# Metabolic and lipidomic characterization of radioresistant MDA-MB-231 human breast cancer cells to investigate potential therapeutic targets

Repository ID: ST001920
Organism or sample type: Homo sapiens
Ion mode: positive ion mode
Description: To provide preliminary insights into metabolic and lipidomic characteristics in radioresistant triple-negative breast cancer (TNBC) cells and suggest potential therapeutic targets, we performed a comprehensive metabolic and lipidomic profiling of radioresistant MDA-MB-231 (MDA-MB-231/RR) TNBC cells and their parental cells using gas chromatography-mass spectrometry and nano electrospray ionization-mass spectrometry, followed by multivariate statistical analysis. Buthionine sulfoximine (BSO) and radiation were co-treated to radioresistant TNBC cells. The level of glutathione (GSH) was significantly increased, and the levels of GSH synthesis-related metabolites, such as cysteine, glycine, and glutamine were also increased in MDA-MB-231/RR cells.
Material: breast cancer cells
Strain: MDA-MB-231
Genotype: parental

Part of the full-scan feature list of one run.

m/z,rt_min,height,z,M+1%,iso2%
732.7,0.11,5.3e4,-,-,-
818.7,0.11,4.9e4,-,-,-
563.2,0.11,5.7e4,-,-,-
785.9,0.12,5.5e4,-,-,-
732.5,0.12,6.7e4,1,50,-
784.4,0.12,4.4e4,-,-,-
1010.5,0.13,5.1e4,-,-,-
818.9,0.13,5.1e4,-,-,-
532.2,0.13,3.8e4,1,43,-
1012.3,0.13,9.3e4,-,-,-
720.5,0.13,3.7e4,1,61,-
506.6,0.14,1.4e5,-,-,-
1010.7,0.14,7.6e4,-,-,-
784.5,0.14,3.9e4,-,-,-
819.0,0.15,6.3e4,-,-,-
802.5,0.15,6.3e4,-,-,-
782.5,0.15,3.7e4,-,-,-
1012.6,0.15,7.7e4,-,-,-
803.2,0.15,7.9e4,-,-,-
785.8,0.16,5.9e4,-,-,-
802.5,0.16,6.5e4,-,-,-
786.9,0.16,1.5e5,-,-,-
1012.2,0.17,9.3e4,-,-,-
786.2,0.17,6.8e4,-,-,-
720.4,0.17,4.2e4,-,-,-
734.5,0.17,3.7e4,1,47,-
506.6,0.19,1.2e5,1,45,-
800.5,0.19,4.8e4,-,-,-
761.5,0.19,5.9e4,-,-,-
789.0,0.19,4.5e4,-,-,-
1010.4,0.19,4.2e4,-,-,-
786.6,0.20,1.5e5,-,-,-
803.9,0.20,5.2e4,-,-,-
1011.2,0.20,1.3e5,-,-,-
758.5,0.20,4.0e4,-,-,-
732.7,0.20,5.5e4,-,-,-
785.5,0.20,4.7e4,-,-,-
819.1,0.21,5.4e4,-,-,-
787.4,0.21,9.9e4,-,-,-
804.4,0.21,4.3e4,-,-,-
1009.2,0.21,4.3e4,-,-,-
786.4,0.21,1.2e5,-,-,-
760.7,0.21,8.8e4,-,-,-
758.6,0.22,4.0e4,-,-,-
1010.3,0.22,4.2e4,-,-,-
1010.6,0.23,7.9e4,-,-,-
1012.7,0.23,6.7e4,-,-,-
1009.5,0.23,4.5e4,-,-,-
1010.9,0.24,1.1e5,-,-,-
789.2,0.24,4.2e4,-,-,-
784.8,0.24,4.4e4,-,-,-
1011.3,0.24,1.4e5,-,-,-
760.5,0.25,1.1e5,-,-,-
562.9,0.25,4.1e4,-,-,-
1013.4,0.25,5.2e4,-,-,-
800.4,0.25,4.1e4,-,-,-
506.6,0.25,1.3e5,1,41,-
802.6,0.25,7.3e4,-,-,-
818.7,0.25,4.6e4,-,-,-
1011.0,0.26,1.2e5,-,-,-
804.1,0.26,4.5e4,-,-,-
802.0,0.26,4.3e4,-,-,-
819.2,0.26,6.9e4,-,-,-
1012.3,0.26,9.1e4,-,-,-
818.8,0.27,5.5e4,-,-,-
818.3,0.27,4.0e4,-,-,-
1009.2,0.27,4.2e4,-,-,-
789.0,0.27,4.0e4,-,-,-
802.9,0.27,6.8e4,-,-,-
1013.3,0.29,5.7e4,-,-,-
507.6,0.29,4.8e4,-,-,-
761.6,0.29,6.4e4,-,-,-
788.6,0.30,6.3e4,-,-,-
1010.3,0.30,4.8e4,-,-,-
802.7,0.30,6.8e4,1,67,-
785.8,0.30,5.5e4,-,-,-
1009.4,0.30,3.9e4,-,-,-
732.3,0.31,4.1e4,-,-,-
803.4,0.31,5.8e4,-,-,-
1013.6,0.31,5.1e4,-,-,-
758.6,0.32,5.0e4,-,-,-
595.0,0.32,4.0e4,1,51,-
506.6,0.32,1.2e5,-,-,-
784.8,0.32,4.5e4,-,-,-
732.5,0.32,6.7e4,-,-,-
761.3,0.32,5.9e4,-,-,-
804.5,0.33,3.8e4,-,-,-
761.6,0.33,6.6e4,-,-,-
800.8,0.33,6.0e4,-,-,-
803.1,0.33,7.5e4,-,-,-
818.9,0.33,6.6e4,1,56,-
818.5,0.33,4.6e4,-,-,-
1012.1,0.33,1.0e5,-,-,-
786.1,0.33,8.0e4,-,-,-
720.5,0.34,4.1e4,1,55,-
801.6,0.34,4.5e4,-,-,-
507.6,0.34,4.9e4,-,-,-
784.6,0.34,4.7e4,-,-,-
787.3,0.34,1.5e5,1,57,-
804.1,0.35,4.4e4,-,-,-
786.1,0.35,8.2e4,-,-,-
802.8,0.35,7.9e4,-,-,-
758.6,0.35,4.6e4,-,-,-
563.2,0.36,4.8e4,-,-,-
786.6,0.36,1.4e5,-,-,-
788.7,0.36,7.3e4,-,-,-
760.6,0.36,1.2e5,-,-,-
507.7,0.37,5.1e4,-,-,-
1011.1,0.37,1.1e5,-,-,-
761.7,0.37,5.7e4,-,-,-
819.0,0.38,5.5e4,-,-,-
1009.5,0.38,3.7e4,-,-,-
1010.3,0.38,4.4e4,-,-,-
803.1,0.38,7.7e4,-,-,-
720.5,0.39,4.1e4,-,-,-
1012.1,0.39,9.4e4,-,-,-
819.0,0.39,5.7e4,-,-,-
784.5,0.40,4.4e4,-,-,-
802.9,0.40,6.5e4,-,-,-
507.6,0.40,4.7e4,-,-,-
1009.6,0.40,3.7e4,-,-,-
1013.7,0.40,4.1e4,-,-,-
801.2,0.40,5.9e4,-,-,-
733.5,0.41,4.0e4,-,-,-
788.4,0.42,6.9e4,-,-,-
761.2,0.42,5.0e4,-,-,-
507.6,0.42,4.6e4,-,-,-
760.6,0.42,1.1e5,-,-,-
1010.6,0.42,6.6e4,-,-,-
788.0,0.42,8.6e4,-,-,-
1011.3,0.43,1.3e5,-,-,-
761.5,0.43,6.2e4,-,-,-
563.4,0.43,5.0e4,-,-,-
1012.3,0.43,1.0e5,-,-,-
804.2,0.43,4.5e4,1,69,-
758.7,0.43,3.9e4,-,-,-
1013.9,0.44,3.9e4,-,-,-
1010.8,0.44,9.9e4,-,-,-
818.7,0.44,5.4e4,-,-,-
761.7,0.44,5.3e4,-,-,-
801.2,0.44,5.6e4,-,-,-
802.6,0.44,6.8e4,-,-,-
803.4,0.45,7.1e4,-,-,-
789.0,0.45,5.7e4,-,-,-
1010.3,0.45,4.4e4,-,-,-
784.6,0.45,3.9e4,-,-,-
563.1,0.46,5.0e4,1,50,-
732.6,0.46,6.9e4,-,-,-
804.1,0.46,4.5e4,-,-,-
734.6,0.46,3.7e4,-,-,-
786.9,0.46,1.5e5,-,-,-
785.8,0.46,4.6e4,-,-,-
801.3,0.47,5.7e4,-,-,-
1009.6,0.47,3.8e4,-,-,-
895.6,0.47,3.8e4,-,-,-
786.2,0.48,7.5e4,-,-,-
507.6,0.48,5.1e4,-,-,-
720.4,0.48,4.0e4,-,-,-
1011.5,0.48,1.3e5,-,-,-
804.4,0.48,4.1e4,-,-,-
507.6,0.48,4.7e4,-,-,-
789.6,0.48,3.8e4,-,-,-
784.9,0.48,4.1e4,-,-,-
578.6,0.48,3.6e4,-,-,-
761.2,0.48,4.4e4,-,-,-
1014.2,0.49,3.9e4,-,-,-
818.3,0.49,3.8e4,-,-,-
1012.2,0.49,8.6e4,-,-,-
786.0,0.49,5.6e4,-,-,-
819.1,0.49,5.2e4,-,-,-
1011.6,0.49,1.2e5,-,-,-
1009.9,0.49,3.7e4,-,-,-
787.9,0.50,8.8e4,-,-,-
732.5,0.50,6.3e4,1,48,-
1009.3,0.50,4.8e4,-,-,-
720.4,0.50,4.3e4,-,-,-
785.6,0.50,3.9e4,-,-,-
507.8,0.51,3.8e4,-,-,-
760.5,0.51,1.1e5,-,-,-
784.5,0.51,3.9e4,-,-,-
1012.3,0.51,9.2e4,-,-,-
787.9,0.51,1.0e5,-,-,-
1012.9,0.52,6.6e4,-,-,-
1010.5,0.52,4.7e4,-,-,-
801.4,0.52,6.1e4,-,-,-
786.1,0.53,7.0e4,-,-,-
1013.3,0.53,6.0e4,-,-,-
720.2,0.53,3.6e4,-,-,-
788.0,0.53,7.7e4,-,-,-
1010.4,0.54,6.4e4,-,-,-
758.8,0.54,4.1e4,-,-,-
563.2,0.55,6.2e4,1,50,-
1010.7,0.55,7.2e4,-,-,-
758.6,0.55,5.0e4,-,-,-
507.6,0.56,5.8e4,-,-,-
787.0,0.56,1.5e5,-,-,-
732.6,0.57,6.9e4,-,-,-
761.5,0.57,6.9e4,-,-,-
594.9,0.57,4.0e4,-,-,-
784.4,0.57,3.9e4,-,-,-
